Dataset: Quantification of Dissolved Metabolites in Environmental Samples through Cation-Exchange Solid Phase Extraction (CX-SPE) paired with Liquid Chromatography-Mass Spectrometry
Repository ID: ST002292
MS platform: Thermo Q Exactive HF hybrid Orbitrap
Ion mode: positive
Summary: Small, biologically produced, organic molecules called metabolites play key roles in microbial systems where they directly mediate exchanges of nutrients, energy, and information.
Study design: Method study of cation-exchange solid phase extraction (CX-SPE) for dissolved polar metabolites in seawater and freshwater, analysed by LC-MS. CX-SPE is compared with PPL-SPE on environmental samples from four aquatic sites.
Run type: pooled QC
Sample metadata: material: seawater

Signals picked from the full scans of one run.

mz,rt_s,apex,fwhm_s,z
98.091,364,2.2e5,25,-
119.061,364,5.7e4,30,-
294.033,364,4.9e4,19,-
141.162,364,3.0e4,21,-
251.985,364,1.8e4,11,-
148.048,365,7.4e4,17,-
141.511,365,3.4e4,23,-
399.347,365,2.3e4,33,-
214.127,365,2.2e4,8,-
105.045,365,1.2e5,7,-
297.160,365,3.6e4,249,-
406.203,365,2.5e4,38,-
139.058,366,7.3e4,24,-
431.385,366,3.4e4,63,-
171.085,366,2.9e4,37,-
145.986,366,2.6e4,48,-
179.118,366,2.5e4,42,-
331.202,366,2.4e4,47,-
399.972,366,2.3e4,26,-
140.950,366,2.2e4,23,-
99.094,366,2.1e4,18,-
78.956,366,2.0e4,13,-
188.128,366,2.0e4,19,-
316.176,366,1.9e4,10,-
352.321,366,1.9e4,14,-
82.945,366,1.7e4,5,-
185.123,367,3.2e4,18,-
93.022,368,2.3e5,10,-
290.269,369,7.5e4,190,-
337.154,369,4.6e4,19,-
416.215,369,2.5e4,27,-
252.049,369,2.4e4,21,-
371.229,369,2.2e4,10,-
229.199,370,2.5e4,77,-
112.062,370,2.3e4,14,-
149.060,370,2.2e4,29,-
370.234,371,2.3e4,7,-
85.029,371,1.9e4,28,-
257.165,371,1.7e4,9,-
126.077,372,3.4e4,9,-
